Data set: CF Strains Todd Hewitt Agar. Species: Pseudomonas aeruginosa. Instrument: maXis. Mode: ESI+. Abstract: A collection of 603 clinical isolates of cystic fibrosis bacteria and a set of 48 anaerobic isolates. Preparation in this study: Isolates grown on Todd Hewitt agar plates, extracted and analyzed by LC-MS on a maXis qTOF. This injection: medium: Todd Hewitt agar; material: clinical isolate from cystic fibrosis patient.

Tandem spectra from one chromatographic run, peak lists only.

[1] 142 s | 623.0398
116.0689 593
187.1551 604
188.0698 674
227.0877 651
241.1542 616
249.0215 662
270.1334 674
272.9802 593
288.0987 674
302.0991 674
305.0744 755
310.1054 662
328.8862 825
331.9577 639
342.0627 593
373.9590 662
391.9832 720
393.0529 685
413.9760 848
416.9745 755
428.1137 662
480.0209 999
528.7072 744
540.0071 732
558.0703 674
561.3201 604
589.2157 593
609.1907 755

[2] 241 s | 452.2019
104.0531 152
116.0705 166
131.0938 127
136.0768 296
183.9786 111
229.1536 251
243.1690 193
244.0972 155
314.1342 132
315.1310 238
323.1476 130
337.1625 110
340.2241 293
341.6645 296
342.1786 163
354.6813 134
363.6788 244
364.6718 156
365.2682 108
372.6876 108
386.6815 999
387.1845 311
387.6844 154
419.1837 149
428.1943 390
428.7018 159
429.1994 144
452.2021 258

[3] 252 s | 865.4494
86.1002 157
120.0866 130
169.1000 175
229.1501 148
268.1669 191
326.1712 190
360.1923 135
391.2327 201
397.2058 135
447.2283 145
526.2631 178
542.2606 175
544.2766 999
548.2662 343
550.2783 133
589.3344 178
599.3176 822
600.3194 185
617.3280 459
641.3350 134
643.3297 136
670.3851 170
698.3833 601
699.3894 183
847.4399 208
849.4215 140
863.4266 564
865.4478 185

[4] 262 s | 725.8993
227.1107 192
229.1654 177
242.1475 155
245.1119 999
250.9292 158
261.1435 155
270.1455 182
360.1909 209
373.1580 209
384.2362 160
440.0458 175
459.2671 153
494.1625 179
525.2994 356
530.2166 158
583.3165 383
584.3327 192
593.4406 155
604.9342 158
606.3514 221
607.3687 182
624.3686 386
625.3726 390
626.3729 160
674.3669 172
721.5539 158
723.3789 189
724.3481 170

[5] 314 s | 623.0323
137.0738 870
137.0924 526
179.1067 666
189.0389 634
206.9966 569
241.0216 548
263.1384 526
280.9100 526
300.7394 526
314.2008 591
314.9024 634
316.9412 559
322.9469 526
359.1469 880
359.2976 655
390.9398 559
395.1486 580
413.9762 709
416.9503 559
437.8138 559
450.9173 580
455.7679 569
455.9932 559
460.9005 655
475.9893 999
512.9471 559
539.0145 645
558.0164 720

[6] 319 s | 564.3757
129.1005 280
133.0652 280
144.0779 299
197.1682 336
210.1225 257
229.1591 275
257.1071 224
262.9734 257
267.0088 280
271.0814 219
286.1177 247
337.0255 331
353.1998 233
358.0545 224
360.2547 224
381.2711 215
392.9420 280
410.0815 280
418.7986 219
443.1491 257
448.0589 252
471.1303 247
488.1043 275
490.8620 303
540.1310 299
545.3550 299
562.3795 275
564.3771 999

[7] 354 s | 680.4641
119.9907 176
145.0604 207
149.0403 216
196.0869 220
199.1749 194
213.1100 264
233.1732 238
280.9697 202
311.2580 198
315.1067 207
346.9033 202
369.2033 392
382.0637 220
439.9581 220
465.0577 255
473.1479 189
478.8121 242
531.0224 202
562.3140 233
565.9213 238
581.4528 198
610.5208 189
611.4741 207
614.8707 185
622.0317 207
648.1539 224
661.2261 198
680.4545 999

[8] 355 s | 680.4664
118.0111 413
124.0821 364
136.0077 432
138.0906 308
144.0759 419
145.1134 333
177.1065 346
193.0951 290
200.1248 364
243.1405 346
311.7569 358
352.0026 302
356.9205 352
402.0350 308
403.2836 426
430.9985 308
440.2593 321
442.9329 302
458.9570 271
476.9445 265
497.9180 284
543.0472 265
584.7759 339
602.2833 327
647.5582 278
671.9338 321
678.4630 296
680.4602 999

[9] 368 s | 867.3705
141.8769 23
207.8754 21
281.1363 25
314.9974 23
321.7438 22
408.3044 20
437.1886 35
451.4194 21
452.2856 20
453.1667 999
453.6649 22
454.1717 289
455.1697 112
456.1740 28
456.3364 21
687.1000 23
865.3859 21

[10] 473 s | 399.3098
93.0722 110
107.0838 92
114.0946 102
119.0849 96
144.9915 126
167.0858 98
188.9960 100
202.1466 85
214.2558 81
257.1339 81
300.2027 104
301.2369 128
309.8964 102
311.2908 55
341.2151 49
355.2069 71
361.1852 79
365.3075 67
380.3341 67
382.3489 92
399.3072 999

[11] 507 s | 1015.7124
333.9058 21
353.0623 24
353.2645 41
354.2755 21
357.1455 26
539.6470 20
552.1364 21
573.9186 22
582.6765 24
685.4346 999
686.4388 472
686.5920 20
686.7536 24
687.4390 142
690.2496 22

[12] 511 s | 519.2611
133.0975 130
152.0649 113
178.1210 103
186.0771 120
195.0639 146
205.9767 91
231.0261 103
239.0012 91
251.0459 267
277.0980 113
307.1137 290
309.1260 113
344.9661 103
371.2232 96
376.1690 108
419.2347 101
420.2278 122
421.2234 94
451.3141 91
457.3565 146
475.3085 91
481.3432 125
515.2999 94
516.3745 139
516.4197 108
517.2196 108
517.3936 127
519.2592 999

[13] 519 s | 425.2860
97.0662 81
129.1004 32
133.9494 53
164.8823 63
180.9840 40
184.9745 52
223.0581 83
231.1434 42
237.1234 46
259.1318 45
269.1274 53
271.0713 46
281.1691 53
299.1858 61
317.1279 63
324.3193 105
346.1478 52
360.4468 57
366.1418 76
371.1609 53
386.3492 32
409.2000 49
416.3649 36
417.2293 41
420.3089 36
423.2361 45
423.2770 37
425.2852 999

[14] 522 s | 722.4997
99.0782 93
120.0842 62
147.0421 63
164.0028 62
261.2321 77
337.2478 68
345.4195 66
367.2876 78
371.1686 69
371.9388 68
403.7971 62
439.2321 77
440.2284 58
495.2657 97
496.2725 126
552.3273 85
553.4763 58
554.3418 68
563.5157 61
564.5214 61
577.5086 59
607.3871 116
608.3883 77
663.4466 169
685.4355 999
685.5487 57
686.4360 138
703.4465 66

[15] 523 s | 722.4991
164.0101 40
219.0969 46
301.1345 43
302.0770 44
327.2644 68
345.1455 50
347.1871 44
367.2906 52
448.8238 46
460.2840 42
533.0838 42
552.3221 81
564.4918 47
578.5184 71
588.1279 59
607.3968 73
607.4720 77
608.3920 117
608.6484 46
629.4860 46
663.4431 97
664.4626 46
681.0608 43
685.4310 999
686.4357 84
689.8566 49
690.0969 53
719.5510 39

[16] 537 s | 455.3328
95.0113 119
101.0591 81
103.0593 109
124.9382 112
140.9575 56
164.9339 56
171.0140 56
184.9751 68
217.0811 68
219.0244 102
227.1808 67
268.1182 42
281.1666 40
370.2243 81
372.1623 128
380.2711 60
414.2797 100
414.6642 44
428.0235 46
452.3242 72
453.2261 70
453.3310 46
453.4114 56
455.3348 999

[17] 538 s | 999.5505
83.0836 100
304.8455 85
315.1389 97
325.2768 95
334.2153 99
335.1783 87
335.2840 83
337.1051 999
337.1528 129
338.1088 624
338.1596 83
339.1133 82
341.2251 89
408.3330 131
442.2926 95
446.7143 87
474.2864 106
549.4957 97
562.5881 87
589.2692 85
591.5056 89
663.4319 82
664.4666 106
681.5157 133
685.4396 165
686.4367 224
686.6266 121
864.0364 89

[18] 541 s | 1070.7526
124.0396 108
166.1637 110
178.1232 92
207.1534 91
209.1582 91
220.1639 92
221.1716 282
222.1840 123
236.1632 151
237.1664 113
250.1763 574
266.1756 223
294.1725 145
309.8213 139
347.1139 97
362.3002 123
405.3445 107
406.3283 182
408.3061 207
408.3480 104
411.3044 406
412.3281 191
413.3134 118
617.6038 88
685.4372 999
686.4410 830
687.4357 155
735.5842 104

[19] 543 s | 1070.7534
165.1024 82
220.1629 91
221.1728 278
222.1867 169
236.1591 152
248.1597 82
250.1751 161
266.1705 292
267.1653 101
358.7666 88
370.2243 82
381.3146 87
383.0712 87
405.1764 110
405.3353 111
406.3279 999
407.1488 84
407.3323 238
409.2494 85
410.3279 84
411.3083 161
604.5535 82
663.4421 88
685.4355 539
686.4412 478
691.2445 84
1066.5117 88
1068.7592 107

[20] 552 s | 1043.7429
381.2958 45
685.4376 999
686.4407 460
687.4450 101
688.4493 21

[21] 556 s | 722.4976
211.0369 21
292.0800 22
359.2215 21
495.2643 45
496.2690 21
551.3255 99
552.3329 42
553.3335 20
585.2163 21
607.3893 92
608.3916 39
609.3964 25
611.3799 23
663.4484 138
664.4449 61
666.4650 26
685.4341 999
686.4358 103
686.7930 20
703.4478 26

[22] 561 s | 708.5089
95.0944 116
137.1363 114
175.1299 106
294.2742 205
305.1571 106
307.1084 129
337.3282 146
371.1598 192
401.7267 120
408.2797 110
431.0547 116
487.4104 131
495.2613 317
496.2673 163
543.6755 140
544.7606 118
551.3236 574
552.3237 186
563.5022 169
564.5049 171
607.0227 118
607.3892 999
608.3926 344
610.4020 114
663.4550 429
663.5448 106
664.4627 266
708.5167 118

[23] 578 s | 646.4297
87.0421 119
107.0840 121
108.9683 132
130.1606 235
142.9191 182
172.1084 138
233.1532 105
234.1492 138
234.1761 178
236.9446 132
262.1461 182
280.1524 233
284.8230 147
289.2046 114
293.0714 110
474.2880 261
475.2934 233
526.2946 121
534.2943 233
537.3659 143
584.3934 125
586.4080 143
587.4149 130
587.9454 110
643.4743 130
643.5829 108
644.2814 154
646.4277 999

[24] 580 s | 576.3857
90.9821 87
166.0876 104
177.1226 183
179.1124 102
187.0387 108
188.1041 133
191.1115 99
232.1308 109
268.2001 101
289.1634 102
291.8503 108
411.3119 92
413.2009 116
422.2328 102
439.2093 114
471.4559 99
483.3746 108
489.3765 108
499.3613 94
537.3140 258
538.3249 89
552.8712 101
564.1794 101
573.4002 114
573.4950 118
574.3389 143
574.5277 138
576.3858 999

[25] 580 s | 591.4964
135.1214 110
163.0808 120
190.8094 116
198.1613 95
202.9698 91
207.0914 105
234.2376 95
283.2611 95
290.2196 105
310.3117 186
336.2281 101
343.3664 101
366.1550 128
406.4119 103
462.3153 114
463.3289 126
475.2100 116
510.8523 105
512.2776 103
529.3488 120
554.4241 103
575.1158 112
588.3856 163
588.5815 118
589.3860 103
589.5582 105
589.8931 130
591.4978 999

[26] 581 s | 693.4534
108.0957 129
125.1335 96
147.1145 116
172.1176 107
189.1070 96
242.2823 91
265.3124 96
387.2369 116
437.2233 156
438.2135 133
495.2752 124
496.2586 114
505.3504 198
505.4634 109
506.3476 148
524.2589 94
551.5577 104
552.3292 128
552.4879 104
603.3331 97
607.3795 155
608.3995 129
609.3809 155
663.4542 175
691.4236 144
691.4602 128
691.5010 96
693.4510 999

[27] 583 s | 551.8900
85.1028 366
133.0846 391
157.1040 360
177.1058 347
188.1025 422
200.1409 366
232.1284 776
234.1107 391
236.1306 403
239.1604 360
243.1179 453
254.1355 999
277.0807 428
277.1403 422
301.1386 335
324.1904 397
336.2556 428
343.3205 335
350.2021 335
361.2588 329
384.2538 360
385.1896 372
421.4263 391
427.1878 341
429.3600 347
511.3936 341
549.2585 329
549.3699 447

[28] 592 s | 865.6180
99.0823 134
176.0336 207
177.1087 158
185.8898 146
198.1466 111
199.1293 158
233.1761 164
254.3067 158
273.2066 123
313.1195 190
369.7802 111
372.1733 152
413.2665 137
413.3247 158
435.2339 164
482.2110 140
496.3123 129
513.3157 131
604.5282 172
637.3131 117
639.3937 126
805.4376 143
826.4189 117
860.6727 143
860.9060 117
861.5710 164
863.5695 149
865.6166 999

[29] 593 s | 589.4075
54.9450 108
87.0490 84
117.0969 132
121.0579 129
149.0184 79
150.0978 105
187.1604 93
189.0963 106
190.9213 84
199.1301 999
200.1334 151
201.1098 118
247.2083 87
251.0866 81
255.1602 89
272.9767 98
291.2417 94
310.3109 79
311.2860 79
327.3304 96
386.1858 86
413.2649 161
498.1254 89
498.2673 82
572.2997 110
586.4360 101
587.2963 94
589.4147 118

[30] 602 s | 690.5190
117.0882 155
151.1408 219
159.0862 171
169.1987 210
190.8964 186
244.1575 201
255.9735 180
284.1438 189
309.2757 155
339.1564 213
377.2289 162
425.9399 195
432.1741 158
471.0180 171
520.3201 180
550.4810 177
551.3320 186
551.4962 183
553.5117 162
632.4470 165
663.4764 177
686.4362 490
687.2731 158
687.4395 999
687.5463 168
688.4336 515
688.5538 162
690.5207 619

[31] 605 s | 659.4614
62.9801 161
117.0928 182
127.1006 153
134.0902 150
149.0963 304
157.1202 285
201.1016 153
223.1389 148
235.1324 148
269.1451 148
278.1547 158
314.2008 179
334.1638 179
355.0898 161
359.2638 166
371.2386 166
438.2887 153
443.3160 187
487.3045 197
487.8814 150
495.2620 342
551.3234 454
551.3753 257
560.4495 153
599.4476 353
615.0439 164
657.4601 158
659.4607 999

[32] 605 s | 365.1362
97.0998 646
110.0892 911
118.0866 999
139.0241 485
158.9637 823
163.0780 661
183.1871 940
249.1440 749
266.2335 529
279.0805 617
329.1857 867
334.0984 455
352.3828 735
363.2648 676
363.3296 881

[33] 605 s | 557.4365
103.0774 44
107.9658 42
134.0349 42
157.0845 56
184.9237 45
205.1246 60
217.1544 54
223.9354 52
227.0340 45
252.1433 60
277.1411 52
284.8117 49
287.0909 45
324.1985 54
332.1028 52
339.1974 46
367.3420 45
373.1639 72
377.2109 51
418.6570 59
425.3298 44
428.3650 42
441.2939 42
443.7822 47
504.3034 42
554.3789 44
555.3578 46
557.4390 999

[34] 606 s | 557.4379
87.0442 55
89.0622 42
95.0655 40
170.1156 34
172.1493 30
184.8939 34
227.9814 38
231.1107 35
240.0688 40
254.2150 29
284.8103 32
313.1972 38
318.9900 32
346.7814 34
357.1454 40
387.3042 43
389.3609 34
397.2774 36
399.2570 44
402.1580 39
435.3795 36
453.4197 34
497.4915 41
515.3250 30
554.3385 30
554.8659 59
555.4243 38
557.4393 999

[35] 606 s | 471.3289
80.9485 118
93.0719 172
95.0849 143
103.9430 170
125.8664 136
135.0032 143
163.9472 145
184.8885 116
212.2375 150
230.2472 95
248.8333 113
254.2372 97
283.2704 127
284.8015 100
288.0347 104
299.3413 102
300.0984 134
347.7816 122
349.0804 106
358.8945 116
419.3771 109
427.2979 122
432.3774 118
439.3373 104
469.0536 143
469.3248 109
469.3864 999
471.3276 362

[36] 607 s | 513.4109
87.0415 34
107.0874 36
118.0863 34
121.8728 36
122.0946 28
163.0040 33
184.8855 26
219.0093 32
228.2242 33
242.9353 25
256.2668 27
271.7954 31
284.9521 28
335.2068 27
342.7648 26
343.1277 32
353.2343 28
356.6754 30
360.2208 36
399.2167 31
433.4191 33
436.7571 26
442.7308 38
457.2835 31
464.5217 25
475.3262 29
506.1880 25
513.4116 999

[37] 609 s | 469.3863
97.1038 27
105.0690 33
107.9638 27
116.0476 25
140.0739 22
145.9647 23
172.1129 42
179.0961 39
184.1730 31
184.8968 33
198.9593 45
199.9731 25
207.8900 21
227.2032 33
254.2501 21
267.2758 29
268.0271 21
315.1178 21
325.1694 21
332.7989 23
352.1815 26
364.6572 25
371.1681 27
373.1756 24
466.5473 46
467.2334 22
467.7675 22
469.3861 999

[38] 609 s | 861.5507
131.0734 168
181.0890 127
200.1640 131
219.1834 181
275.9676 139
325.8329 133
353.2194 127
389.2514 135
400.1238 139
415.1770 659
471.2355 999
472.2419 191
527.2986 600
528.3052 422
537.0182 137
563.2249 212
564.2281 210
581.2404 384
582.2431 245
583.3584 164
619.2936 212
637.3046 185
639.3115 216
675.3536 160
731.4142 363
788.4909 147
844.5837 143
859.5257 201

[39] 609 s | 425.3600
99.0093 37
131.0757 44
133.0999 47
153.0890 43
162.1300 48
174.9909 33
177.7949 60
180.1459 30
184.8824 62
189.0721 33
215.1874 43
230.1388 61
237.1028 36
246.8181 41
284.2954 47
289.8089 43
299.1455 33
311.2866 29
311.9709 45
347.1742 40
420.2328 23
421.4073 33
423.4666 38
425.3606 999

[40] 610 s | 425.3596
109.0992 53
142.9375 42
147.1221 41
151.0665 38
179.1041 50
187.0030 56
197.0375 65
217.2042 40
242.2794 43
244.2141 47
256.1300 42
259.1998 33
261.1044 38
269.1119 41
281.2467 36
285.6881 39
311.2900 41
341.2913 40
347.3260 41
357.1416 48
368.3296 49
381.2642 33
382.2857 45
401.4728 53
417.4093 33
422.8531 40
423.3261 34
425.3592 999

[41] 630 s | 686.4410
132.0716 224
154.0910 211
178.1124 211
186.1279 247
200.1153 257
215.1398 396
229.1448 363
233.1693 224
235.1652 237
244.1648 221
258.1614 204
313.1913 228
342.2160 201
345.2258 260
351.8368 228
394.2545 224
396.8006 195
399.0054 234
409.2558 234
438.2947 218
519.3569 254
643.4286 270
683.3438 254
683.4318 323
683.4867 287
683.9353 267
684.4442 633
686.4382 999

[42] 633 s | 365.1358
67.9002 554
96.9648 524
105.0712 534
107.0838 376
148.1176 623
149.1306 406
156.0924 594
172.1185 267
183.1863 564
184.1734 435
244.8457 346
300.9781 336
349.3188 356
350.3417 594
365.1392 999

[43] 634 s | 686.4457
87.0480 254
117.0049 236
117.0909 200
120.0521 194
157.1023 194
173.1161 185
175.1313 200
183.2115 188
200.1222 188
203.1272 197
229.1408 206
236.1583 227
273.1846 230
288.1941 197
343.1271 212
371.1590 224
383.1966 206
414.7946 197
451.2013 185
482.4048 188
519.3645 185
520.3724 200
539.8561 197
576.5231 185
667.6336 179
683.4382 685
684.4468 227
686.4428 999

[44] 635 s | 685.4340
67.0232 126
85.1034 118
88.0442 122
89.0637 151
133.0952 130
148.0906 122
169.1241 126
174.8042 124
181.9620 154
186.1232 126
190.9055 114
215.1377 133
313.2149 118
327.3354 130
329.2289 126
356.2181 130
372.2427 135
379.2482 143
467.3889 126
505.0758 120
505.3288 135
515.4624 122
577.3525 154
591.3604 116
643.4260 145
681.4584 137
683.4333 423
685.4387 999

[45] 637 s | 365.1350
162.0464 894
162.9942 526
165.9797 911
193.1171 631
206.1595 508
320.3337 596
331.7806 999
336.2311 526
363.1743 964

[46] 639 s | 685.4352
87.0452 105
95.0847 101
108.0854 135
196.0727 116
209.1324 112
233.9051 141
244.1700 105
261.1680 120
320.2155 103
389.2425 108
393.2769 103
412.0886 116
515.3215 110
515.3712 134
523.4810 114
534.0496 108
567.8708 101
571.1061 126
603.4333 132
606.4109 122
628.4607 101
671.3340 116
677.0325 112
682.5590 108
683.4359 492
683.5417 137
683.5916 101
685.4365 999

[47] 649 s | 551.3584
88.0776 313
97.0977 254
102.0726 259
130.1666 259
135.0054 332
137.1294 227
139.0426 227
173.1939 263
198.1129 227
213.0750 204
217.1159 236
249.2094 313
274.8882 232
283.2600 232
287.1409 291
299.3443 313
336.2304 282
358.1449 241
358.9166 209
391.7804 227
413.2599 209
426.2109 250
429.1833 204
483.3683 209
511.3537 323
513.0138 209
549.1965 282
551.3555 999

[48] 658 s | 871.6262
66.9450 185
101.0987 176
117.0903 999
175.1561 166
176.1362 147
186.1246 451
200.1239 185
215.1438 258
233.1737 174
235.1774 168
261.1645 155
273.1897 171
274.1829 144
283.2028 193
285.0692 160
291.2148 206
302.2060 195
303.2085 174
308.9539 185
389.2657 149
401.2684 152
421.8793 176
447.3223 215
537.8090 176
554.8707 206
654.4079 166
680.4501 147
869.5645 212

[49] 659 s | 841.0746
87.0468 447
145.0820 566
157.1302 538
158.1044 552
175.1242 482
200.1233 461
229.1406 845
233.1783 664
235.1586 461
245.1674 433
247.8203 489
255.1568 398
258.1657 839
261.1671 405
267.1703 454
272.1682 440
273.1863 419
287.1736 433
302.1982 999
316.2215 412
373.0928 398
395.2652 454
447.3550 468
453.1593 433
487.3126 398
573.3538 426
800.1287 405
839.5424 454

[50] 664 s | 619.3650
107.9636 151
135.0724 149
158.9666 133
177.9803 142
184.8857 107
247.2040 151
283.2569 112
290.2554 105
315.7776 133
355.1081 130
363.0148 112
395.3736 144
408.2081 137
434.2600 102
458.1473 114
473.4421 121
491.3251 105
531.0225 170
540.0114 112
559.5107 114
560.5336 126
561.4000 147
569.2983 135
573.3593 182
574.3610 184
578.1166 158
615.5783 116
619.3673 999

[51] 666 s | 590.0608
111.0904 121
117.0940 144
135.0054 125
165.0856 155
165.9359 148
226.9467 109
230.1051 123
233.1670 127
247.8274 137
266.9082 137
283.2601 118
291.2243 123
338.3151 116
352.8040 151
374.9357 141
380.2549 146
389.2522 134
396.0970 118
438.2625 144
466.2930 116
467.1863 123
531.5079 148
550.9917 188
587.5440 999
587.6960 139
588.3939 146
588.4733 111
588.5530 709
